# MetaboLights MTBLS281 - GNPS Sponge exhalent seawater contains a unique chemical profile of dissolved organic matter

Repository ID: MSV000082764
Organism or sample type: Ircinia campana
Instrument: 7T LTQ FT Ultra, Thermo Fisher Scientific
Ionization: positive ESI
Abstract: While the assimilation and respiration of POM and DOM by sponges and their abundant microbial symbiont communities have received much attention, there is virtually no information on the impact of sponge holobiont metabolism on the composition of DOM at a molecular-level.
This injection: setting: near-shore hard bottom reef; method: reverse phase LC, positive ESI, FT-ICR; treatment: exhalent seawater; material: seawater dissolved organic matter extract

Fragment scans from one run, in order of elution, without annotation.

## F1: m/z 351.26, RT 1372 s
TOP:
309.169
HIGH:
222.073	333.148
MID:
179.950
LOW:
223.076	305.030	315.233	323.106	334.250

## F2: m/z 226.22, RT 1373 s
TOP:
130.037	155.936
HIGH:
97.083	208.127
LOW:
144.114	155.071	167.132	180.082	181.080	184.037	185.112	190.178	198.132	209.252

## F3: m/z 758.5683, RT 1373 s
TOP:
723.011	741.216
HIGH:
324.062	425.242	425.818	740.435
MID:
316.034	341.271	397.402	458.698	467.295	503.069	504.303	534.092	629.126	630.335	631.280	697.139	705.037	712.831	727.335
LOW:
678.298

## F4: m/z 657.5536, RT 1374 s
TOP:
639.237
HIGH:
613.321	620.946	640.268
MID:
320.105	334.198	362.389	413.151	470.409	501.074	530.925	560.405	568.825	578.508	597.258	611.198	634.126	638.714
LOW:
406.907	433.417	624.842	625.365

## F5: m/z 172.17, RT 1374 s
TOP:
130.086
HIGH:
116.025	153.950
MID:
89.992	130.874
LOW:
59.982	89.012	111.963	112.981	126.134	143.923

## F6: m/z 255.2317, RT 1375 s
TOP:
237.136
MID:
130.108	219.165
LOW:
143.173	155.981	157.172	171.035	185.017	199.038	213.152

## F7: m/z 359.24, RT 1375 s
TOP:
341.046
HIGH:
323.220
MID:
342.241
LOW:
147.143	189.193	203.021	206.860	231.159	231.945	242.240	246.116	276.221	278.251	301.334	311.072	313.249	314.242	316.932	323.909	328.828	331.130	341.682

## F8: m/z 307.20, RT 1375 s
TOP:
289.092
MID:
233.082	247.142	271.101	279.124	290.074
LOW:
151.188	202.948	221.234	243.170	246.257	249.211	251.162	252.898	261.162	261.735	262.252	263.189	265.288	275.262	288.162	298.300

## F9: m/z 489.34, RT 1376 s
TOP:
489.342
MID:
471.251
LOW:
201.173	331.278	343.057	351.108	359.994	361.192	362.317	373.285	391.081	409.977	431.252	435.276	443.108	445.092	453.186	457.342	460.151	461.286	470.471	472.270

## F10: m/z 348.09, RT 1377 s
TOP:
220.124
HIGH:
219.144
MID:
174.088	202.050	214.218	329.132	330.143
LOW:
148.125	149.090	149.994	191.064	192.203	201.105	203.065	221.093	302.216	312.134	331.249

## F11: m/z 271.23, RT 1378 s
TOP:
253.095
MID:
235.040
LOW:
196.947	211.106	215.116	217.256	225.068	227.188	229.023	242.997	253.906

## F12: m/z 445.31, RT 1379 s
TOP:
445.314
MID:
427.059
LOW:
281.687	286.316	299.048	317.194	335.199	338.727	361.328	363.050	383.386	385.028	389.284	401.243	402.370	408.983	410.236	416.029	417.069	418.031	426.244	428.279

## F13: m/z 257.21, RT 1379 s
TOP:
239.163
MID:
211.075	221.261	229.144
LOW:
131.067	137.069	144.904	161.144	185.939	198.081	200.962	203.085	212.022	213.087	214.996	224.996	240.268

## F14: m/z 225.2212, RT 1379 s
TOP:
207.123
MID:
83.046	94.958	96.950	109.052	111.036	123.086	189.174
LOW:
81.053	124.880	137.059	147.088	151.113	165.048	165.998	168.976	171.101	183.068	184.138	197.203	208.019	210.118

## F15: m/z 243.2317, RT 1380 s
TOP:
225.121
MID:
207.106	211.068
LOW:
123.065	183.151	192.971	197.046	198.014	199.096	201.066	215.185	226.023	229.145

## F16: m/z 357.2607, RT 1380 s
TOP:
339.144
MID:
297.188	310.987	313.235	321.124	340.042
LOW:
173.999	177.055	198.150	233.151	255.234	274.292	279.124	298.353	312.232	314.993	316.097	321.958	325.222	330.167	338.354	340.884

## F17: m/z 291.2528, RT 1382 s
TOP:
150.962
HIGH:
133.000	249.150	273.073
MID:
89.026	229.115	245.122	274.053
LOW:
106.851	174.190	177.149	231.131	235.220	246.294	247.112	263.010

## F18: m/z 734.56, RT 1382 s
TOP:
716.183
HIGH:
716.878
MID:
399.737	460.700	463.167	494.460	509.454	525.238	535.151	547.086	614.078	654.605	675.040	677.697	689.175	692.310	697.595	698.201	699.271	702.949	725.164
LOW:
571.292

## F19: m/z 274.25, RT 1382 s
TOP:
256.061
MID:
189.175	228.211	229.239	230.088	232.191	238.202	246.270	257.172
LOW:
105.050	164.113	172.150	187.087	199.053	203.239	205.246	210.240	231.003	242.165	243.925	257.950	258.986

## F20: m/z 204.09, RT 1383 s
TOP:
186.042
HIGH:
126.006	167.927
MID:
137.953	189.124
LOW:
143.964	161.046	162.173	162.960	176.053	183.830	187.095

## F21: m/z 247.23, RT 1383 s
TOP:
106.888
HIGH:
229.132
MID:
89.016	205.124	219.102
LOW:
123.926	135.017	159.130	177.065	185.082	187.055	188.130	189.042	202.956	211.065	220.077	230.054	232.212

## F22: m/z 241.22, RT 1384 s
TOP:
222.994
HIGH:
123.099	135.050	205.122	212.991
MID:
80.969	95.064	109.079	120.877	149.100	163.178	195.115	199.031	224.038
LOW:
93.080	97.014	137.139	159.121	181.046	185.005	195.991	214.069

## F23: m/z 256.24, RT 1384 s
TOP:
238.135
MID:
200.176	220.210	239.110
LOW:
158.123	167.944	172.176	182.139	196.027	197.055	210.087	212.059	212.933	214.007	215.047	216.070	228.136	229.212	240.059	241.214

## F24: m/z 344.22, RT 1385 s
TOP:
326.230
MID:
175.002	288.167	325.164
LOW:
176.135	213.115	289.128

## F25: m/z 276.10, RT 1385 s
TOP:
258.153
MID:
164.118	217.168	220.103	230.184	231.006	232.222	234.121	248.222
LOW:
147.092	188.183	189.069	200.920	202.023	213.999	233.142	239.133	240.116	257.095	259.014	260.220	261.145

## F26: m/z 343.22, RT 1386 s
TOP:
324.112
HIGH:
325.178
MID:
175.068	288.216	289.237
LOW:
176.109	211.002	306.267

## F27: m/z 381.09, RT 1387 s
TOP:
363.032
MID:
279.136	335.040	345.129	362.255
LOW:
217.159	224.209	234.978	239.134	249.156	253.206	277.337	301.288	301.896	303.162	319.999	326.891	334.130	336.135	339.035	349.091	352.176

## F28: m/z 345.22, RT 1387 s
TOP:
326.257
HIGH:
327.157
MID:
175.021	288.151
LOW:
176.113	213.094	289.210

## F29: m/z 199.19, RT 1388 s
TOP:
181.031
HIGH:
139.035	171.110
MID:
71.931	82.994	95.000	96.046	96.951	98.015	99.957	108.041	110.889	120.882	157.147	163.155	170.082	181.998
LOW:
92.859	114.901	117.003	123.080	158.045

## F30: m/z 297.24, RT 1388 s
TOP:
279.138
MID:
251.165	280.110
LOW:
140.994	215.219	233.186	237.133	241.088	255.209	261.177	262.074	269.092

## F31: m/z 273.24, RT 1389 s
TOP:
255.035
MID:
215.184	227.213	245.111
LOW:
161.173	185.011	186.183	191.209	195.184	199.125	200.953	213.049	214.073	217.120	230.919	232.167	237.154	242.099	256.189	264.820

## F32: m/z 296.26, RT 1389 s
TOP:
279.190
HIGH:
278.145
MID:
121.042	261.197
LOW:
118.951	140.975	156.126	183.180	210.235	233.071	236.104	250.149	251.062	252.224	254.015	260.070	269.023

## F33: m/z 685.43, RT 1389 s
TOP:
583.082	649.262	667.244
HIGH:
255.191	353.222	369.106	373.021	428.977	566.983	603.824	613.074	635.616	641.006	666.593
MID:
415.372	467.409	475.334	484.377	542.144	587.449	599.077	642.462

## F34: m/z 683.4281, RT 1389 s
TOP:
665.140
HIGH:
625.310	666.276
MID:
333.176	391.074	422.909	519.149	552.522	556.596	583.435	639.215	640.411	651.463	667.360
LOW:
457.955	477.317	511.121	536.369	540.253	591.296	595.336	650.863

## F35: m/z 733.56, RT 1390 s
TOP:
689.180	714.989
HIGH:
341.199	621.461	679.336	687.063	723.786
MID:
256.928	339.316	343.230	451.238	525.497	557.052	585.827	590.309	601.282	653.780	671.612	673.051	695.048	705.381
LOW:
477.202

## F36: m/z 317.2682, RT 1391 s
TOP:
299.108
MID:
271.166
LOW:
243.284	253.214	281.203

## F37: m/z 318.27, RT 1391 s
TOP:
300.119
MID:
301.151
LOW:
169.081	176.169	192.205	196.013	205.151	209.128	220.267	223.156	226.132	262.114	272.236	276.184	277.151	282.097	290.049	291.303

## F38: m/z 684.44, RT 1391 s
TOP:
666.064
HIGH:
302.137	568.989	603.362	604.031	623.939	625.533	626.558	652.827	666.589	667.271
MID:
249.247	491.367	496.297	561.330	563.125	564.105	610.496	620.772	654.321	654.824	665.352

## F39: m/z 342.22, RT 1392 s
TOP:
324.216
MID:
175.112	288.251
LOW:
211.145

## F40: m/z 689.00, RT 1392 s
TOP:
405.304	670.325	671.012
HIGH:
243.082	428.402	475.725	599.435	629.601	630.300	640.212	653.105	672.118
MID:
292.911	301.886	443.171	497.445	535.153	561.411	600.482	624.405	631.978	639.250

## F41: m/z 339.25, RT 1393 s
TOP:
321.156
MID:
211.023	283.197	303.148	322.163
LOW:
233.242	237.146	249.990	253.277	259.123	266.210	275.237	279.145	280.943	285.160	297.204	298.193	304.281	307.134	324.266	325.159	330.740

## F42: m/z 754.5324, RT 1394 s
TOP:
695.518
MID:
571.177	667.199	736.272
LOW:
329.333	437.134	494.462	608.368	627.485	656.333	672.323	672.845	675.297	694.868	697.160	704.091	716.115

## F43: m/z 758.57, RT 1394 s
TOP:
740.674	741.319
HIGH:
378.085	535.136	539.905	739.960
MID:
376.241	419.195	609.211	616.760	637.185	639.381	640.601	642.116	679.261	694.560	696.329	697.366	701.169	702.083	714.434	715.398

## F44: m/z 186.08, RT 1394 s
TOP:
168.015
HIGH:
144.145
MID:
126.010
LOW:
59.997	87.913	108.123	127.048	130.100	137.879	140.031	145.109	158.117	169.146	171.093

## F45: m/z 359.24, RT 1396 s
TOP:
341.258
HIGH:
327.130
MID:
314.185	315.097	316.151	323.329	331.174	340.378	342.128
LOW:
125.030	179.132	191.087	201.088	231.025	261.265	263.275	271.250	298.047	299.273	312.386	313.052	329.375

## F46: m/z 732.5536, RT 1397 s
TOP:
471.332	651.851	664.931	710.571	723.442
HIGH:
476.421	477.012	525.088	526.684	672.509	687.844	700.843	714.234
MID:
435.045	457.281	494.108	541.364	557.140	576.377	598.862	624.465	640.210

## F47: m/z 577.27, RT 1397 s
TOP:
559.197
HIGH:
351.184
MID:
259.103	558.370
LOW:
241.072	277.242	333.406	433.985	449.169	483.107	504.321	523.253	541.468	560.346

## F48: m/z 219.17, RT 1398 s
TOP:
201.141	203.110
HIGH:
134.985	148.998	161.047	163.109	177.003	191.184
MID:
107.125	121.021	146.941	159.064	173.113	175.110	202.126
LOW:
97.005	119.081	133.071	145.120	168.904	187.014	189.124

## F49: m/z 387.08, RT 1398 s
TOP:
259.131
HIGH:
369.205
MID:
147.063	368.208
LOW:
118.900	199.005	200.946	219.197	229.140	241.124	249.305	289.199	301.006	322.954	325.063	326.312	333.376	341.121	343.098	351.155	359.318

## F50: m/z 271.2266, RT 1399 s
TOP:
253.097
HIGH:
235.204
LOW:
169.106	197.014	217.115	229.220

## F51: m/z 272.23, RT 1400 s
TOP:
254.126
MID:
236.072	244.197
LOW:
170.102	181.045	194.190	210.077	212.223	213.138	214.941	216.161	226.105	227.066	228.123	231.088	240.087	241.111	245.142	255.027

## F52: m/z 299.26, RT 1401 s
TOP:
281.153
MID:
253.251	263.111	282.239
LOW:
171.112	187.992	197.089	199.011	211.155	217.152	221.060	239.225	239.856	243.294	249.099	251.150	254.105	255.093	257.106	258.307	267.132	271.085

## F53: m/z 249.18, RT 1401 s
TOP:
193.125
MID:
230.997
LOW:
203.072

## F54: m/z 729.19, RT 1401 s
TOP:
710.697
HIGH:
553.223	669.586	685.488	712.422
MID:
382.952	414.201	438.308	467.137	533.530	576.953	603.722	629.234	641.067	661.083	666.537	668.402	682.530	683.871	693.842
LOW:
569.361	643.471

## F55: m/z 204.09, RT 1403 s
TOP:
186.051
HIGH:
125.964	167.973	189.061
LOW:
138.027	144.061	162.109	176.085	187.008

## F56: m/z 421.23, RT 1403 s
TOP:
321.074
MID:
146.898	402.992
LOW:
202.869	220.959

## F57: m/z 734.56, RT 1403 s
TOP:
688.447	716.412	716.943
HIGH:
459.151	588.396	654.334	655.054	657.066	675.386	676.734	690.148
MID:
231.210	386.256	448.279	502.256	557.947	582.042	603.003	607.947	659.324	674.455	698.346

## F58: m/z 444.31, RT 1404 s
TOP:
399.091
MID:
426.162	427.246

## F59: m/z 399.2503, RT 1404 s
TOP:
300.138
HIGH:
299.118
MID:
199.015	199.969
LOW:
355.052	382.030	383.022

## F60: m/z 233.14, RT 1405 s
TOP:
205.072
MID:
191.108	215.196
LOW:
163.176	177.138	187.145	203.988	216.102
